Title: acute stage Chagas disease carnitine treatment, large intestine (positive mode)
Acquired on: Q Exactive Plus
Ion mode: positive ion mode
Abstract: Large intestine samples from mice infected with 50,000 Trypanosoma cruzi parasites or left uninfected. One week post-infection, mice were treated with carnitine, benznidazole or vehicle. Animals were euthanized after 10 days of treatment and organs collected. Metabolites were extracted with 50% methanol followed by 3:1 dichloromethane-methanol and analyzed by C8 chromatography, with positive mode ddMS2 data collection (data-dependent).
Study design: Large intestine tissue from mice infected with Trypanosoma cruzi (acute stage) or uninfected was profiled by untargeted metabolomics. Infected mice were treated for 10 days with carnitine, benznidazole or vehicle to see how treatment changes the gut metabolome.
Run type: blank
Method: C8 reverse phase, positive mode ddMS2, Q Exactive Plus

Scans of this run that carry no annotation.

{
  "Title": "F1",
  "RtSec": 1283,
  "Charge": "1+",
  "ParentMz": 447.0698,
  "masses": [82.0655, 131.9741, 132.9582, 155.9743, 181.9900, 197.9848, 214.0154, 223.9999, 225.9798, 226.0159, 239.9950, 285.9994, 346.0211, 406.0409],
  "heights": [59.6, 55.8, 35.4, 33.7, 50.8, 38.1, 41.0, 30.3, 51.1, 26.8, 27.4, 48.2, 100.0, 35.4]
}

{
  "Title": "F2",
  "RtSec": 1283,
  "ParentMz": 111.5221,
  "masses": [69.0452, 70.9423, 78.9993, 79.9971, 88.0045, 89.0022, 95.0242, 97.0097, 98.0074, 100.0137],
  "heights": [4.4, 4.3, 12.2, 7.2, 100.0, 60.3, 11.4, 20.1, 12.9, 3.2]
}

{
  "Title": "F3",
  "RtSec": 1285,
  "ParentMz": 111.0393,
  "masses": [77.9993, 78.9993, 87.0044, 88.0045, 97.0098],
  "heights": [3.8, 14.4, 7.6, 100.0, 23.2]
}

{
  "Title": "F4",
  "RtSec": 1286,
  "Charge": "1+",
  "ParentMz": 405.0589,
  "masses": [64.9779, 131.9740, 132.9579, 155.9737, 173.9844, 197.9849, 215.9948, 227.9950, 234.0053, 276.0155, 285.9992, 317.0415, 346.0208, 364.0312],
  "heights": [16.6, 13.7, 12.1, 19.9, 100.0, 37.2, 82.4, 15.3, 30.3, 87.7, 12.5, 10.5, 31.6, 11.1]
}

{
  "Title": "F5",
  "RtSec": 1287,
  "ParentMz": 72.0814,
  "masses": [53.0392, 55.0186, 55.0549, 56.0501, 57.0579, 70.0657, 72.0813],
  "heights": [1.9, 2.2, 39.5, 2.3, 11.7, 2.3, 100.0]
}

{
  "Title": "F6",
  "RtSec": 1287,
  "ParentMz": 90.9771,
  "masses": [65.0392, 71.0688, 73.0846],
  "heights": [10.8, 6.3, 100.0]
}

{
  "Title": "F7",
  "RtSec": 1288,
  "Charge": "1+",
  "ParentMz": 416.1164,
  "masses": [68.0350, 73.0288, 103.0390, 133.0864, 146.9644, 185.0423, 276.0857, 294.0927, 296.0730, 312.1048, 338.0840, 356.0920, 398.1042, 416.1137],
  "heights": [4.0, 6.9, 3.9, 3.9, 3.5, 4.7, 4.8, 14.7, 3.7, 3.6, 65.5, 25.4, 100.0, 86.4]
}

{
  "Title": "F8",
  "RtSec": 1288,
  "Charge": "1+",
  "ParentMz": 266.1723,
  "masses": [55.0550, 136.0613, 155.9739, 266.1725],
  "heights": [3.3, 3.2, 4.7, 100.0]
}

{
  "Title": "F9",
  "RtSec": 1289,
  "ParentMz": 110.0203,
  "masses": [72.9377, 77.9992, 87.0044, 96.0095],
  "heights": [4.2, 57.1, 100.0, 4.4]
}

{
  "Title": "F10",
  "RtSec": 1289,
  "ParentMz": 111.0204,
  "masses": [77.9992, 78.9993, 87.0044, 88.0046, 97.0098, 111.0205],
  "heights": [3.5, 15.3, 10.4, 100.0, 22.8, 4.2]
}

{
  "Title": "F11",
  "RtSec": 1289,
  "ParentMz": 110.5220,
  "masses": [72.9375, 77.9992, 78.9993, 87.0044, 88.0045, 90.9480, 96.0096, 97.0097, 99.0141],
  "heights": [6.1, 55.3, 6.9, 100.0, 42.2, 4.3, 3.8, 7.5, 3.5]
}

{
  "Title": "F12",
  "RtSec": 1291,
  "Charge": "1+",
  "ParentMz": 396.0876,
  "masses": [62.9823, 104.0085, 104.9925, 132.9871, 144.0395, 154.9695, 172.0342, 216.0238, 286.0894, 336.0655, 337.1806, 396.0868],
  "heights": [19.8, 12.7, 35.4, 10.6, 8.6, 6.5, 8.9, 38.3, 7.6, 100.0, 3.1, 50.0]
}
